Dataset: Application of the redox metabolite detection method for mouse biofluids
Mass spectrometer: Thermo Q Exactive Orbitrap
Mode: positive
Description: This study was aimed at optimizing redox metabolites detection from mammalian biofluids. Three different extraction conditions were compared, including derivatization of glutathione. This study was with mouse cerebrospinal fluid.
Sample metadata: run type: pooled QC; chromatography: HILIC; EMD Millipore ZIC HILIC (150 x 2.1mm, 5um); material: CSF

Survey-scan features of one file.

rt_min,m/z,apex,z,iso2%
14.17,148.116,8.7e4,-,-
14.17,231.069,6.6e4,-,-
14.17,209.075,3.2e4,-,-
14.17,187.096,2.3e4,-,-
14.17,235.154,2.0e4,-,-
14.17,240.142,1.9e4,-,-
14.17,435.300,1.9e4,-,-
14.17,164.920,1.7e4,-,-
14.17,136.112,1.7e4,-,-
14.17,140.107,1.6e4,-,-
14.19,225.052,3.6e4,-,-
14.19,98.984,3.4e4,-,-
14.19,83.060,2.4e4,-,-
14.19,148.025,2.0e4,-,-
14.19,476.394,1.7e4,-,-
14.22,246.181,6.6e4,-,-
14.22,177.109,3.7e4,-,-
14.22,154.123,2.6e4,-,-
14.22,363.046,2.2e4,-,-
14.22,362.210,1.7e4,-,-
14.22,174.998,1.5e4,-,-
14.24,238.180,2.1e4,-,-
14.24,195.138,1.8e4,-,-
14.24,166.097,1.7e4,-,-
14.24,121.086,1.6e4,-,-
14.29,251.070,2.6e4,-,-
14.29,175.131,2.2e4,-,-
14.29,545.460,1.9e4,-,-
14.29,156.077,1.8e4,-,-
14.29,305.251,1.7e4,-,-
14.29,220.133,1.6e4,-,-
14.29,261.946,1.6e4,-,-
14.29,120.065,1.6e4,-,-
14.32,293.174,1.9e4,-,-
14.32,292.908,1.5e4,-,-
14.34,203.955,5.5e4,-,-
14.34,403.305,2.7e4,-,-
14.34,535.264,1.9e4,-,-
14.34,488.357,1.8e4,-,-
14.34,275.977,1.6e4,-,-
14.37,125.038,2.6e4,-,-
14.37,288.195,2.1e4,-,-
14.37,437.345,1.6e4,-,-
14.40,326.146,2.1e4,-,-
14.40,316.187,2.0e4,-,-
14.40,172.141,1.8e4,-,-
14.42,119.039,2.4e4,-,-
14.42,137.071,2.3e4,-,-
14.42,297.082,1.9e4,-,-
14.42,227.200,1.7e4,-,-
14.42,199.133,1.6e4,-,-
14.45,252.159,2.1e4,-,-
14.45,278.903,1.8e4,-,-
14.45,327.252,1.8e4,-,-
14.45,91.054,1.6e4,-,-
14.45,243.936,1.5e4,-,-
14.47,197.008,2.8e4,-,-
14.47,576.409,2.2e4,-,-
14.47,532.383,2.0e4,-,-
14.47,124.112,1.7e4,-,-
14.47,482.404,1.7e4,-,-
14.50,157.086,2.9e4,-,-
14.50,175.112,2.5e4,-,-
14.50,438.378,2.4e4,-,-
14.50,125.038,2.4e4,-,-
14.50,187.133,2.2e4,-,-
14.50,184.920,2.1e4,-,-
14.50,180.087,2.1e4,-,-
14.50,150.091,1.7e4,-,-
14.50,352.971,1.5e4,-,-
14.52,239.127,2.5e4,-,-
14.52,116.053,1.8e4,-,-
14.52,251.978,1.6e4,-,-
14.52,178.903,1.5e4,-,-
14.55,170.117,1.9e4,-,-
14.57,260.912,2.6e4,-,-
14.57,572.487,2.1e4,-,-
14.57,198.112,2.0e4,-,-
14.60,322.909,2.9e4,-,-
14.60,137.025,1.9e4,-,-
14.60,261.946,1.6e4,-,-
14.62,164.103,2.2e4,-,-
14.62,177.112,2.1e4,-,-
14.62,153.066,1.9e4,-,-
14.62,204.087,1.9e4,-,-
14.62,177.123,1.8e4,-,-
14.65,180.159,2.8e4,-,-
14.65,116.016,2.1e4,-,-
14.67,266.914,2.7e4,-,-
14.67,187.132,2.0e4,-,-
14.67,476.394,1.7e4,-,-
14.67,166.107,1.7e4,-,-
14.70,175.112,3.3e4,-,-
14.70,130.097,2.6e4,-,-
14.70,252.123,2.3e4,-,-
14.70,305.251,1.7e4,-,-
14.70,167.103,1.6e4,-,-
14.72,184.130,4.0e4,-,-
14.72,219.082,2.7e4,-,-
14.72,250.891,2.1e4,-,-
14.72,127.050,1.8e4,-,-
14.72,322.294,1.6e4,-,-
14.75,197.101,6.8e4,-,-
14.75,456.937,4.8e4,-,-
14.75,158.092,3.0e4,-,-
14.75,229.091,3.0e4,-,-
14.75,125.037,2.5e4,-,-
14.75,430.000,2.4e4,-,-
14.75,278.268,2.2e4,-,-
14.75,535.264,1.8e4,-,-
14.75,138.105,1.8e4,-,-
14.75,122.084,1.7e4,-,-
14.75,155.047,1.7e4,-,-
14.75,179.091,1.5e4,-,-
14.77,207.109,6.0e4,-,-
14.77,116.070,2.8e4,-,-
14.77,154.086,2.1e4,-,-
14.77,165.091,2.0e4,-,-
14.80,833.238,1.7e4,-,-
14.82,176.116,5.2e4,-,-
14.82,175.112,3.6e4,-,-
14.82,185.118,3.5e4,-,-
14.82,141.066,2.5e4,-,-
14.82,283.224,2.3e4,-,-
14.82,251.046,2.2e4,-,-
14.82,223.169,2.0e4,-,-
14.82,278.902,1.9e4,-,-
14.85,218.895,3.2e4,-,-
14.85,526.430,1.7e4,-,-
14.85,99.055,1.6e4,-,-
14.85,188.941,1.5e4,-,-
14.87,294.227,3.3e4,-,-
14.87,340.882,2.2e4,-,-
14.87,832.238,1.8e4,-,-
14.87,374.856,1.8e4,-,-
14.87,435.300,1.7e4,-,-
14.87,409.183,1.6e4,-,-
14.92,96.957,7.2e4,-,-
14.92,229.143,2.0e4,-,-
14.92,191.128,2.0e4,-,-
14.92,400.856,1.6e4,-,-
14.92,164.107,1.6e4,-,-
14.95,132.102,1.7e4,-,-
14.95,620.435,1.6e4,-,-
14.95,453.902,1.6e4,-,-
14.97,250.891,2.2e4,-,-
14.97,118.086,2.0e4,-,-
14.97,220.133,1.9e4,-,-
14.97,314.146,1.7e4,-,-
15.00,98.984,4.4e4,-,-
15.00,189.148,2.9e4,-,-
15.00,545.460,1.9e4,-,-
15.00,202.144,1.5e4,-,-
15.02,492.404,2.6e4,-,-
15.02,126.091,2.1e4,-,-
15.02,200.201,1.9e4,-,-
15.02,244.190,1.7e4,-,-
15.05,274.910,4.1e4,-,-
15.05,173.117,2.1e4,-,-
15.05,182.023,2.0e4,-,-
15.05,284.221,1.7e4,-,-
15.05,217.950,1.6e4,-,-
15.07,125.038,2.9e4,-,-
15.07,183.149,2.0e4,-,-
15.07,141.066,1.9e4,-,-
15.07,133.065,1.7e4,-,-
15.10,798.996,2.4e4,-,-
15.10,90.091,1.9e4,-,-
15.10,170.117,1.7e4,-,-
15.10,167.143,1.7e4,-,-
15.10,144.102,1.7e4,-,-
15.10,213.148,1.7e4,-,-
15.12,195.974,2.6e4,-,-
15.12,304.899,2.5e4,-,-
15.12,476.198,2.4e4,-,-
15.12,168.138,2.2e4,-,-
15.12,535.264,2.0e4,-,-
15.12,261.946,1.8e4,-,-
15.15,476.393,1.7e4,-,-
15.17,414.005,4.6e4,-,-
15.17,227.200,2.6e4,-,-
15.17,760.218,2.3e4,-,-
15.20,221.003,2.9e4,-,-
15.20,74.097,2.7e4,-,-
15.20,405.299,2.3e4,-,-
15.20,112.039,1.8e4,-,-
15.20,121.040,1.7e4,-,-
15.20,121.076,1.6e4,-,-
15.22,236.897,4.4e4,-,-
15.22,186.912,1.6e4,-,-
15.25,116.002,2.3e4,-,-
15.25,166.064,1.8e4,-,-
15.25,254.994,1.6e4,-,-
15.28,155.070,2.0e4,-,-
15.28,179.128,2.0e4,-,-
15.30,173.165,2.5e4,-,-
15.30,403.305,2.0e4,-,-
15.35,157.028,2.5e4,-,-
15.35,832.238,1.8e4,-,-
15.35,127.050,1.6e4,-,-
15.38,156.102,2.3e4,-,-
15.38,154.948,2.0e4,-,-
15.38,236.172,1.9e4,-,-
15.38,152.071,1.5e4,-,-
15.40,140.959,3.7e4,-,-
15.40,217.107,3.0e4,-,-
15.40,576.409,2.1e4,-,-
15.40,234.134,2.0e4,-,-
15.43,137.984,4.5e4,-,-
15.43,189.134,2.1e4,-,-
15.43,159.157,1.9e4,-,-
15.43,318.900,1.9e4,-,-
15.45,125.038,2.8e4,-,-
15.45,230.175,1.7e4,-,-
15.48,137.025,2.1e4,-,-
15.48,374.856,1.8e4,-,-
15.48,154.050,1.6e4,-,-
15.48,212.164,1.6e4,-,-
15.50,326.146,2.2e4,-,-
15.50,316.188,1.8e4,-,-
15.50,231.159,1.6e4,-,-
15.50,137.132,1.5e4,-,-
15.53,137.060,2.0e4,-,-
15.53,211.952,2.0e4,-,-
15.53,244.190,1.6e4,-,-
15.55,98.984,3.7e4,-,-
15.55,237.169,2.5e4,-,-
15.55,151.075,2.4e4,-,-
15.55,178.903,1.6e4,-,-
15.60,215.973,1.7e4,-,-
15.60,149.096,1.7e4,-,-
15.60,118.065,1.5e4,-,-
15.63,190.050,2.2e4,-,-
15.63,91.054,1.8e4,-,-
15.63,157.170,1.8e4,-,-
15.63,390.877,1.7e4,-,-
15.63,210.170,1.5e4,-,-
15.65,170.117,2.2e4,-,-
15.65,167.143,1.8e4,-,-
15.65,121.040,1.8e4,-,-
15.68,84.044,1.9e4,-,-
15.68,136.112,1.9e4,-,-
15.68,101.071,1.9e4,-,-
15.68,199.133,1.9e4,-,-
15.68,352.971,1.6e4,-,-
15.70,98.984,4.2e4,-,-
15.70,159.100,1.6e4,-,-
15.70,141.127,1.5e4,-,-
15.73,171.959,2.3e4,-,-
15.73,118.050,2.2e4,-,-
15.73,212.986,2.0e4,-,-
15.75,125.038,2.6e4,-,-
15.75,279.179,1.7e4,-,-
15.75,340.882,1.5e4,-,-
15.78,759.220,2.9e4,-,-
15.78,292.908,1.9e4,-,-
15.78,96.081,1.8e4,-,-
15.80,297.082,2.0e4,-,-
15.80,150.091,1.9e4,-,-
15.80,374.856,1.7e4,-,-
15.80,250.051,1.6e4,-,-
15.83,448.349,2.5e4,-,-
15.83,170.925,2.5e4,-,-
15.83,304.936,2.4e4,-,-
15.83,177.112,2.3e4,-,-
15.83,235.154,2.1e4,-,-
15.83,214.032,1.8e4,-,-
15.85,212.164,2.1e4,-,-
15.85,127.087,2.0e4,-,-
15.85,298.959,1.6e4,-,-
15.88,220.199,1.6e4,-,-
15.90,380.241,2.6e4,-,-
15.90,166.046,1.7e4,-,-
15.93,198.112,1.7e4,-,-
15.95,125.038,2.5e4,-,-
15.95,166.064,1.8e4,-,-
15.95,396.915,1.7e4,-,-
15.95,195.138,1.7e4,-,-
15.95,155.070,1.7e4,-,-
15.95,284.221,1.6e4,-,-
15.95,118.065,1.5e4,-,-
15.98,376.900,1.9e4,-,-
15.98,175.096,1.8e4,-,-
15.98,166.086,1.5e4,-,-
16.00,124.097,1.8e4,-,-
16.00,155.047,1.8e4,-,-
16.00,165.127,1.7e4,-,-
16.03,164.103,2.2e4,-,-
16.05,125.038,2.8e4,-,-
16.05,453.902,2.4e4,-,-
16.05,314.146,2.0e4,-,-
16.05,359.922,1.8e4,-,-
16.08,550.216,2.3e4,-,-
16.08,217.180,1.8e4,-,-
16.08,156.102,1.6e4,-,-
16.10,98.984,3.6e4,-,-
16.10,213.185,2.3e4,-,-
16.10,173.081,1.7e4,-,-
16.10,178.903,1.5e4,-,-
16.13,686.199,2.4e4,-,-
16.13,288.195,2.2e4,-,-
16.13,322.294,1.8e4,-,-
16.16,256.933,1.7e4,-,-
16.16,154.123,1.7e4,-,-
16.18,163.112,2.5e4,-,-
16.18,155.070,1.6e4,-,-
16.21,191.128,2.6e4,-,-
16.21,74.097,2.0e4,-,-
16.21,170.117,1.9e4,-,-
16.23,158.118,2.6e4,-,-
16.23,305.251,1.9e4,-,-
16.23,412.850,1.8e4,-,-
16.23,234.134,1.7e4,-,-
16.23,166.107,1.7e4,-,-
16.23,152.071,1.6e4,-,-
16.23,269.004,1.5e4,-,-
16.26,165.091,1.8e4,-,-
16.26,322.909,1.8e4,-,-
16.26,150.128,1.7e4,-,-
16.26,84.044,1.6e4,-,-
16.26,557.245,1.6e4,-,-
16.28,182.009,2.1e4,-,-
16.28,159.157,2.0e4,-,-
16.28,167.143,1.8e4,-,-
16.31,107.085,2.1e4,-,-
16.31,204.087,1.9e4,-,-
16.31,227.128,1.7e4,-,-
16.31,390.867,1.6e4,-,-
16.31,166.097,1.6e4,-,-
16.33,297.925,1.7e4,-,-
16.33,235.154,1.6e4,-,-
16.36,127.087,2.0e4,-,-
16.36,250.051,2.0e4,-,-
16.36,240.142,2.0e4,-,-
16.36,197.117,1.7e4,-,-
16.38,98.984,2.8e4,-,-
16.38,125.038,2.2e4,-,-
16.38,96.081,1.6e4,-,-
16.38,143.070,1.6e4,-,-
16.38,201.112,1.6e4,-,-
16.43,130.933,4.4e4,-,-
16.46,223.096,2.5e4,-,-
16.46,112.076,2.0e4,-,-
16.48,220.199,1.9e4,-,-
16.48,150.091,1.7e4,-,-
16.51,125.037,2.3e4,-,-
16.51,183.149,2.2e4,-,-
16.51,284.221,1.6e4,-,-
16.51,117.102,1.6e4,-,-
16.53,352.936,1.7e4,-,-
16.56,244.190,1.7e4,-,-
16.56,448.349,1.6e4,-,-
16.58,223.169,2.0e4,-,-
16.58,156.102,1.7e4,-,-
16.58,180.964,1.7e4,-,-
16.61,98.984,3.2e4,-,-
16.61,155.047,2.4e4,-,-
16.61,125.107,1.7e4,-,-
16.63,203.143,2.7e4,-,-
16.63,167.143,1.9e4,-,-
16.63,154.123,1.7e4,-,-
16.63,129.127,1.7e4,-,-
16.66,195.138,2.2e4,-,-
16.66,211.133,1.6e4,-,-
16.68,180.087,2.2e4,-,-
16.68,223.980,2.1e4,-,-
16.68,235.154,2.0e4,-,-
16.68,137.132,1.7e4,-,-
16.68,178.903,1.7e4,-,-
16.71,240.096,1.6e4,-,-
16.73,137.071,2.4e4,-,-
16.73,390.877,1.9e4,-,-
16.73,238.180,1.7e4,-,-
16.73,193.159,1.6e4,-,-
16.76,125.037,2.4e4,-,-
16.76,234.134,1.9e4,-,-
16.76,299.956,1.8e4,-,-
16.76,186.196,1.6e4,-,-
16.78,414.005,8.6e4,-,-
16.78,327.077,2.3e4,-,-
16.78,125.060,1.8e4,-,-
16.78,187.096,1.7e4,-,-
16.78,84.044,1.6e4,-,-
16.78,133.065,1.6e4,-,-
16.78,400.349,1.5e4,-,-
16.78,146.081,1.5e4,-,-
16.78,202.144,1.5e4,-,-
16.81,82.014,4.5e4,-,-
16.81,98.984,3.8e4,-,-
16.81,203.183,2.5e4,-,-
16.81,185.184,2.3e4,-,-
16.81,211.200,2.2e4,-,-
16.81,214.180,2.1e4,-,-
16.81,129.102,1.5e4,-,-
16.81,415.917,1.5e4,-,-
16.83,440.943,8.3e4,-,-
16.83,164.136,2.8e4,-,-
16.83,188.129,2.5e4,-,-
16.83,213.148,1.7e4,-,-
16.83,174.112,1.6e4,-,-
